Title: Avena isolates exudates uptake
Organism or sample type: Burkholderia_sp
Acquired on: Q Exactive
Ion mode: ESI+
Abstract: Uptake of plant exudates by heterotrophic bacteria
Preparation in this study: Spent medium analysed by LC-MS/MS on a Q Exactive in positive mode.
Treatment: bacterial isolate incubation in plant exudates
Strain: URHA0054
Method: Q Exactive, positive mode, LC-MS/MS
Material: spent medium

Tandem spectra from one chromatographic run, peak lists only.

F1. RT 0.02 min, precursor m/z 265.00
| m/z | intensidad |
| --- | --- |
| 223.9778 | 44 |
| 241.9886 | 100 |
| 256.0041 | 32 |

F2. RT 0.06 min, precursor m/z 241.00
| m/z | intensidad |
| --- | --- |
| 50.0319 | 3 |
| 73.0294 | 5 |
| 84.0438 | 4 |
| 136.9588 | 5 |
| 213.9934 | 100 |
| 223.9780 | 61 |
| 232.0043 | 53 |

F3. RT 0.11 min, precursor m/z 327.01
| m/z | intensidad |
| --- | --- |
| 92.0842 | 3 |
| 98.9851 | 100 |
| 111.9265 | 3 |
| 117.9873 | 3 |
| 150.9431 | 4 |
| 174.9928 | 43 |
| 251.0006 | 18 |
| 327.0074 | 4 |

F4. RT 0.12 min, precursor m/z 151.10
| m/z | intensidad |
| --- | --- |
| 58.0664 | 21 |
| 59.0741 | 32 |
| 62.9413 | 15 |
| 89.0607 | 100 |
| 134.0601 | 24 |

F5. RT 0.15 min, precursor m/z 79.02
| m/z | intensidad |
| --- | --- |
| 61.0118 | 20 |
| 62.0196 | 8 |
| 63.9989 | 64 |
| 79.0223 | 100 |

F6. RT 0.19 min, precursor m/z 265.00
| m/z | intensidad |
| --- | --- |
| 223.9778 | 45 |
| 241.9884 | 100 |
| 256.0041 | 33 |

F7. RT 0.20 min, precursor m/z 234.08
| m/z | intensidad |
| --- | --- |
| 79.9562 | 9 |
| 88.0224 | 9 |
| 112.0736 | 13 |
| 144.9936 | 69 |
| 212.2364 | 10 |
| 230.7435 | 9 |
| 234.0776 | 100 |

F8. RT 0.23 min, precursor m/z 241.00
| m/z | intensidad |
| --- | --- |
| 141.8152 | 4 |
| 213.9931 | 100 |
| 223.9781 | 58 |
| 232.0036 | 68 |

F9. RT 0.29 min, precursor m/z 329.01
| m/z | intensidad |
| --- | --- |
| 79.9651 | 3 |
| 98.9850 | 100 |
| 174.9927 | 35 |
| 176.9898 | 12 |
| 198.7917 | 3 |
| 202.0808 | 3 |
| 252.9973 | 14 |

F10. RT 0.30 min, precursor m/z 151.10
| m/z | intensidad |
| --- | --- |
| 58.9195 | 39 |
| 59.0740 | 88 |
| 89.0605 | 100 |
| 103.1240 | 50 |
| 117.1465 | 52 |
| 122.0326 | 62 |

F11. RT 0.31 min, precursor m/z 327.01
| m/z | intensidad |
| --- | --- |
| 69.8822 | 3 |
| 91.8888 | 3 |
| 98.9850 | 100 |
| 174.9929 | 58 |
| 251.0012 | 24 |

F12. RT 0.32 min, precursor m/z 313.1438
| m/z | intensidad |
| --- | --- |
| 61.0231 | 4 |
| 61.0561 | 4 |
| 91.0551 | 100 |
| 149.0243 | 37 |
| 154.9013 | 5 |
| 212.8700 | 5 |
| 218.0344 | 4 |
| 272.9702 | 31 |
